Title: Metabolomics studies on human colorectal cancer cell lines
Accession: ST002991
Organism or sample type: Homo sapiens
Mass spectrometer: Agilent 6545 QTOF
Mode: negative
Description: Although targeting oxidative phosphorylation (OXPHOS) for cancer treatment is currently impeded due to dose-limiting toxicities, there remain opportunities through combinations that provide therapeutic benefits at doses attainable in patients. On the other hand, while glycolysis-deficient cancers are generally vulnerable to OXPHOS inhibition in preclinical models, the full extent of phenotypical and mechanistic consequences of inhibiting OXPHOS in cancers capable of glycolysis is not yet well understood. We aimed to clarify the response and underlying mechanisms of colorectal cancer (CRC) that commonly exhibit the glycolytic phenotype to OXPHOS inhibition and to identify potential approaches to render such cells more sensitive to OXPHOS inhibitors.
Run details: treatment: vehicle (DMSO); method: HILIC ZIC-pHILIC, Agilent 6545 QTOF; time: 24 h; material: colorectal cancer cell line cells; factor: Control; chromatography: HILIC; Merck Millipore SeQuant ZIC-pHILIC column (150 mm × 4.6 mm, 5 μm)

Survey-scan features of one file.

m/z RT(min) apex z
247.454 21.13 2.3e3 -
111.008 21.20 2.2e3 -
276.873 21.24 3.5e3 -
155.066 21.24 2.4e3 -
120.053 21.25 5.1e3 -
374.795 21.26 2.1e3 -
560.901 21.27 3.3e3 -
398.815 21.27 2.2e3 -
414.769 21.28 3.7e3 -
394.998 21.29 2.2e3 -
342.847 21.33 2.5e3 -
259.032 21.34 6.6e3 -
464.763 21.35 2.4e3 -
231.005 21.37 2.3e3 -
281.001 21.39 2.2e3 -
100.999 21.41 2.2e3 -
96.990 21.42 3.8e3 -
78.977 21.42 2.5e3 -
234.925 21.45 2.2e3 -
382.817 21.55 2.9e3 -
120.053 21.59 6.0e3 -
144.991 21.59 3.3e3 -
394.999 21.59 2.5e3 -
260.900 21.59 2.2e3 -
144.975 21.61 3.3e3 -
260.879 21.63 5.2e3 -
326.851 21.64 3.5e3 -
96.991 21.69 3.5e3 -
210.971 21.71 2.7e3 -
562.898 21.72 2.1e3 -
174.971 21.74 4.9e3 -
78.978 21.78 2.9e3 -
638.964 21.79 3.0e3 -
260.899 21.79 2.2e3 -
579.052 21.80 5.8e3 1
601.008 21.80 2.9e3 -
189.030 21.85 2.6e3 -
330.980 21.86 4.1e3 -
616.982 21.86 2.8e3 -
138.956 21.87 3.3e3 -
417.095 21.89 5.8e3 1
560.900 21.90 3.0e3 -
603.986 21.90 2.3e3 -
380.976 21.91 2.7e3 -
188.981 21.92 6.6e3 -
435.106 21.94 2.1e3 -
188.998 21.95 3.7e3 -
326.031 21.96 2.1e3 -
352.098 21.98 5.0e3 -
306.097 21.98 2.3e3 -
382.819 21.98 2.1e3 -
337.926 22.03 2.5e3 -
293.176 22.04 2.8e3 -
244.924 22.05 2.2e3 -
310.923 22.07 2.6e3 -
560.899 22.09 3.1e3 -
204.931 22.10 3.3e3 -
120.053 22.13 5.6e3 -
100.986 22.14 3.2e3 -
444.995 22.14 2.2e3 -
204.913 22.15 6.5e3 -
194.937 22.15 2.3e3 -
234.940 22.18 3.1e3 -
156.959 22.22 4.7e3 -
281.003 22.23 2.2e3 -
417.095 22.24 8.2e3 -
293.889 22.24 2.7e3 -
603.988 22.24 2.3e3 -
210.990 22.27 2.3e3 -
257.925 22.32 2.3e3 -
130.993 22.33 2.9e3 -
352.098 22.35 6.1e3 -
244.906 22.36 4.2e3 -
191.036 22.36 2.7e3 -
189.034 22.36 2.1e3 -
128.021 22.39 3.4e3 -
138.986 22.40 6.0e3 -
78.978 22.40 2.9e3 -
139.014 22.40 2.8e3 -
132.923 22.40 2.6e3 -
337.926 22.40 2.6e3 -
373.082 22.40 2.2e3 1
210.972 22.41 5.2e3 -
234.941 22.41 3.7e3 -
353.079 22.43 3.6e3 -
344.979 22.43 3.4e3 -
435.106 22.43 2.2e3 -
418.076 22.47 4.4e3 -
560.900 22.47 2.5e3 -
223.170 22.49 2.8e3 -
128.035 22.51 2.3e3 -
188.939 22.54 5.0e3 -
258.941 22.54 4.3e3 -
234.923 22.56 7.8e3 -
336.920 22.56 2.1e3 -
270.939 22.57 2.7e3 -
137.987 22.58 2.7e3 -
350.869 22.58 2.5e3 -
287.953 22.61 3.5e3 -
139.001 22.63 3.2e3 -
156.947 22.65 9.4e3 -
155.962 22.65 7.2e3 -
263.097 22.65 3.4e3 -
122.982 22.65 3.0e3 -
191.036 22.65 2.8e3 -
603.989 22.65 2.4e3 -
311.168 22.66 2.6e3 -
199.954 22.66 2.2e3 -
807.990 22.67 2.8e3 -
320.062 22.68 4.2e3 -
320.083 22.68 2.3e3 -
281.128 22.68 2.2e3 -
281.003 22.68 2.1e3 -
289.950 22.69 2.2e3 -
133.014 22.70 2.5e3 -
144.045 22.71 3.9e3 -
310.876 22.71 3.2e3 -
302.051 22.72 4.0e3 1
326.031 22.72 2.9e3 -
281.107 22.74 3.3e3 -
435.106 22.74 2.4e3 -
267.160 22.75 2.3e3 -
115.934 22.76 3.2e3 -
394.998 22.76 2.5e3 -
313.952 22.78 3.8e3 -
144.060 22.78 2.3e3 -
288.969 22.79 5.7e3 -
188.955 22.79 2.9e3 -
326.052 22.80 2.1e3 -
416.088 22.84 3.9e3 -
139.004 22.84 2.4e3 -
416.112 22.84 2.4e3 -
138.999 22.85 2.4e3 -
115.921 22.86 5.1e3 -
331.001 22.86 2.2e3 -
292.911 22.87 7.7e3 -
89.000 22.87 2.4e3 -
196.921 22.87 2.2e3 -
366.926 22.88 3.1e3 -
139.014 22.88 2.1e3 -
352.097 22.90 6.5e3 -
120.053 22.90 5.7e3 -
325.184 22.90 2.6e3 -
233.943 22.92 5.0e3 -
200.952 22.92 2.1e3 -
78.977 22.95 3.2e3 -
130.993 22.95 2.7e3 -
293.911 22.95 2.2e3 -
417.095 22.97 8.9e3 1
234.942 22.98 3.6e3 -
394.998 22.99 2.3e3 -
336.919 22.99 2.1e3 -
122.967 23.05 6.0e3 -
292.911 23.06 8.7e3 -
258.940 23.06 4.9e3 -
77.981 23.06 3.1e3 -
170.997 23.06 2.6e3 -
239.158 23.06 2.5e3 -
120.053 23.07 5.2e3 -
188.035 23.07 3.7e3 -
370.868 23.08 2.9e3 -
312.900 23.10 2.5e3 -
238.127 23.10 2.2e3 -
293.891 23.11 4.2e3 -
353.081 23.11 2.9e3 -
417.095 23.12 8.9e3 -
311.901 23.12 2.9e3 -
234.923 23.13 8.2e3 -
137.936 23.13 4.1e3 -
353.078 23.13 2.8e3 -
234.939 23.15 3.8e3 -
352.098 23.16 5.6e3 -
293.911 23.16 2.5e3 -
288.949 23.18 1.0e4 -
214.914 23.21 4.2e3 -
214.931 23.21 2.8e3 -
418.099 23.21 2.7e3 -
103.999 23.21 2.4e3 -
189.032 23.24 2.7e3 -
435.106 23.25 2.4e3 -
406.925 23.27 2.2e3 -
417.095 23.28 8.7e3 -
77.970 23.28 6.6e3 -
196.921 23.28 2.5e3 -
176.912 23.28 2.4e3 -
352.098 23.29 4.6e3 1
257.926 23.29 3.3e3 -
139.014 23.29 2.3e3 -
191.036 23.29 2.3e3 -
192.910 23.30 2.2e3 -
257.931 23.32 2.1e3 -
88.988 23.33 5.0e3 -
294.899 23.37 3.9e3 -
238.978 23.37 3.9e3 -
391.908 23.37 3.1e3 -
228.932 23.38 3.5e3 -
370.869 23.38 3.0e3 -
198.971 23.39 6.5e3 1
310.922 23.39 4.8e3 -
274.901 23.40 2.2e3 -
